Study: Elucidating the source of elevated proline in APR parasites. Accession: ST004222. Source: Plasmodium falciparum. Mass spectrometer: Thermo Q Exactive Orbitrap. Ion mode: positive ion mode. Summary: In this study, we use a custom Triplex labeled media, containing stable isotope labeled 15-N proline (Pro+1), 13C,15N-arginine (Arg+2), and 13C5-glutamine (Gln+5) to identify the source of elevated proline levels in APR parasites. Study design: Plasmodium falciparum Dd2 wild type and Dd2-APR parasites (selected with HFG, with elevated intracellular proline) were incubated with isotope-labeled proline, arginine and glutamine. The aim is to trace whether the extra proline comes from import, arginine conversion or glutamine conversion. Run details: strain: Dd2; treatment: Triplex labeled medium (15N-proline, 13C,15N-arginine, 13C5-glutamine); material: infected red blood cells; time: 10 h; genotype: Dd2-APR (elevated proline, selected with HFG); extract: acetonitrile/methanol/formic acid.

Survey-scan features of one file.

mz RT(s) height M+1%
167.293 165 1.8e5 25
74.685 165 1.8e5 -
150.068 165 1.7e5 -
656.131 165 6.2e5 -
616.110 165 4.1e5 -
635.160 165 3.7e5 -
647.159 165 3.1e5 -
672.128 165 2.3e5 -
617.005 165 2.1e5 -
633.204 165 1.9e5 -
616.080 165 1.7e5 -
655.132 165 2.1e5 -
602.158 165 1.7e5 -
693.163 165 1.6e5 -
146.981 166 9.3e5 -
77.038 166 2.4e5 -
121.966 166 1.6e5 -
613.259 166 1.5e5 -
673.184 166 9.9e5 -
681.164 166 4.0e5 30
620.167 166 3.0e5 -
657.132 166 3.0e5 -
72.682 166 2.0e5 -
729.139 166 1.6e5 -
616.095 166 1.8e5 -
112.018 166 2.2e5 -
701.142 167 8.8e5 -
654.131 167 7.0e5 -
228.069 167 1.7e5 -
687.145 167 2.8e5 -
718.135 167 1.5e5 -
70.240 168 2.3e5 -
415.212 168 2.2e5 -
615.774 168 5.0e5 -
616.136 168 4.7e5 -
716.134 168 4.1e5 -
77.038 168 2.5e5 -
611.251 169 1.2e6 44
685.147 169 8.2e5 -
678.175 169 3.5e5 -
